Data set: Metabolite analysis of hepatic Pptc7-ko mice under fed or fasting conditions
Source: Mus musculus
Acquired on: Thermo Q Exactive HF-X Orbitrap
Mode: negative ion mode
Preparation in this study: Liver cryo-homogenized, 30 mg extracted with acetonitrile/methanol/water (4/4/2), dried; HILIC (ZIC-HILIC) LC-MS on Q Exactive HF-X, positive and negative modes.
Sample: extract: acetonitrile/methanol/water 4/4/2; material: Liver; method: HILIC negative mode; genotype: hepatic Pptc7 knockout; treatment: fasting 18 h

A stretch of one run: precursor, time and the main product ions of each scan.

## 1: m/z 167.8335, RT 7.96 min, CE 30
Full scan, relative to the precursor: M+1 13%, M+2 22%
61.9873:13 82.9532:20 132.8672:171 167.8341:999

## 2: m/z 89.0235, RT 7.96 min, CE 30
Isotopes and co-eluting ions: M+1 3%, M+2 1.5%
71.0128:26 87.0078:18 89.0235:999

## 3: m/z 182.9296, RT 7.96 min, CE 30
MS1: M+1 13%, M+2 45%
61.9873:738 182.9296:999

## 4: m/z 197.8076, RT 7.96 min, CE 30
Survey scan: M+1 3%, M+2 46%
160.8415:227 162.8385:620 197.8078:999

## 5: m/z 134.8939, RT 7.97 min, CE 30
99.9249:8 134.8938:999

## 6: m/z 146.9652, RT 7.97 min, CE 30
61.9873:999 146.9650:24

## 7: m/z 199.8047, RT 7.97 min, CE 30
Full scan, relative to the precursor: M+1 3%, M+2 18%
162.8386:450 164.8356:409 199.8048:999

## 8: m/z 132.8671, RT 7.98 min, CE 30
132.8671:999 132.8994:170

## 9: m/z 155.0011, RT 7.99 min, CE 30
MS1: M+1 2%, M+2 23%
59.0128:999 61.9873:148

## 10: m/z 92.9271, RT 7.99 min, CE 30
65.0135:34 65.9975:11 87.9768:8 92.9271:999

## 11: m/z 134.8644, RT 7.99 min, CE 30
99.9249:18 134.8648:999

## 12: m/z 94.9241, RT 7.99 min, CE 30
76.9692:569 79.9564:13 94.9243:999

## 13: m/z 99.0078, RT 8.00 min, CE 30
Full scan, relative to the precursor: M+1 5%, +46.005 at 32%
55.0180:28 71.0128:999 82.9532:22 99.0079:779

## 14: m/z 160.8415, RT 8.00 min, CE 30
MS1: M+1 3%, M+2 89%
116.9169:19 160.8417:999

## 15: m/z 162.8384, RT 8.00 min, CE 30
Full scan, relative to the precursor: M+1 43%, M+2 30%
118.9918:16 162.8388:999

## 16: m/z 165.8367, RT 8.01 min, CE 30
66.0088:16 165.8367:999

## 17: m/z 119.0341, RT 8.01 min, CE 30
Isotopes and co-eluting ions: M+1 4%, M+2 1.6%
61.9873:999 62.9844:72 72.9075:50 79.9563:181 94.0290:77 95.8777:59

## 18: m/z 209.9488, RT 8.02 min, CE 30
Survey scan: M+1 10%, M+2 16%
61.9873:962 209.9489:999

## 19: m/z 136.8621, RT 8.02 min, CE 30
136.8622:999 136.8910:487

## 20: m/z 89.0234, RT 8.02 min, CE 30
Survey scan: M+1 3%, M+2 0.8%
70.0980:6 71.0129:19 87.0078:23 89.0235:999

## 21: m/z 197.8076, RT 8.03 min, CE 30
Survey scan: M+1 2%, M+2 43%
160.8415:230 162.8385:599 197.8077:999

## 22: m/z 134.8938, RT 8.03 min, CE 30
134.8648:999 134.8938:371 134.9689:10 135.0304:11

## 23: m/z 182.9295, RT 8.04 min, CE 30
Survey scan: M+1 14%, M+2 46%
61.9874:706 182.9297:999

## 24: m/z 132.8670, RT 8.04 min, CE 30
132.8671:999 132.8994:17 132.9639:6

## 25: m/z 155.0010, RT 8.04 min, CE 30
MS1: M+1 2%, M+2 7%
59.0128:999 61.9873:52

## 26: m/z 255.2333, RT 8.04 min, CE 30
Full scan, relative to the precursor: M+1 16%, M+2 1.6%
219.8454:105 255.2332:999

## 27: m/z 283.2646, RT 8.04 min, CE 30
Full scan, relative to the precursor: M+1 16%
283.2645:999

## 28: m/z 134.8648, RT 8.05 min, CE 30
134.8649:999 134.8938:408 134.9697:5 135.0303:7

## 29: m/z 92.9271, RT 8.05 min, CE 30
65.0135:36 65.9975:9 92.9271:999

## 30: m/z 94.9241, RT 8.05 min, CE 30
76.9691:490 79.9564:12 94.9242:999

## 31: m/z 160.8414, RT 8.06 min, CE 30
116.9169:50 160.8417:999

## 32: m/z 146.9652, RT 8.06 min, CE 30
61.9558:23 61.9874:999 146.9653:24

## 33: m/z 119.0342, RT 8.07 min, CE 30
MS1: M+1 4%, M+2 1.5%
61.9873:999 73.0314:42 76.9695:44 79.9564:441 114.0226:37

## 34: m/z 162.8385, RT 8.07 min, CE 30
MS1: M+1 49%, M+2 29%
118.9918:8 162.8388:999

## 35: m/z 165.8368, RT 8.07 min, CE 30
66.0087:13 165.8368:999

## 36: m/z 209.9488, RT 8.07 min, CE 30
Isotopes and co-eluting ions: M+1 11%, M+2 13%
61.9557:19 61.9873:956 209.9488:999

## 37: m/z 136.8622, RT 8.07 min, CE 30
99.9249:7 136.8622:999

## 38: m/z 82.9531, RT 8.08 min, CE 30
55.0179:10 66.9582:40 82.9532:999

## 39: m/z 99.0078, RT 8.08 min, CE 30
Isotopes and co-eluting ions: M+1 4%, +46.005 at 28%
53.0022:26 55.0179:26 71.0129:999 99.0079:678

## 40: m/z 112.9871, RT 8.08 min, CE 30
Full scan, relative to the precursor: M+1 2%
68.9948:999 69.0888:20 72.9921:102 85.0287:25 112.9876:265

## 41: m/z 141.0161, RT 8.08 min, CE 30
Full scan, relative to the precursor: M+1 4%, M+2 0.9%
58.9835:23 59.0128:999

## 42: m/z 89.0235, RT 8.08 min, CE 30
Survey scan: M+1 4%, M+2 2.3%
71.0129:24 87.0079:19 89.0236:999

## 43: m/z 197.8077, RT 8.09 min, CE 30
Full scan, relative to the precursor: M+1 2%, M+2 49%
160.8415:231 162.8385:611 197.8077:999

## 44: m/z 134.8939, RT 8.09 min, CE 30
134.8649:999 134.8938:620 134.9632:5 134.9699:6 135.0305:9

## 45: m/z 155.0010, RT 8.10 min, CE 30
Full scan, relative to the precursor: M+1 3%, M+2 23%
59.0128:999

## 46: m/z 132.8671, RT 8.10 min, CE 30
132.8670:999 132.8992:16 132.9631:6 132.9696:5

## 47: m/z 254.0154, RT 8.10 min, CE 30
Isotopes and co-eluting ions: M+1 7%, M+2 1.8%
61.9873:999

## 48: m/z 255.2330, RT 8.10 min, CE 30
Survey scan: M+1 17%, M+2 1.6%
61.9873:56 255.2332:999

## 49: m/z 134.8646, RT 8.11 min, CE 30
92.0245:5 134.8649:999

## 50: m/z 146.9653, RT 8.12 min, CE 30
61.9874:999

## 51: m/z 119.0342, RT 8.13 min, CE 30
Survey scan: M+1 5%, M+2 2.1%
61.9873:999 62.9843:55 79.9564:507 93.0339:75 94.0289:109 94.0423:53 104.0354:54 107.0447:55 107.0619:57
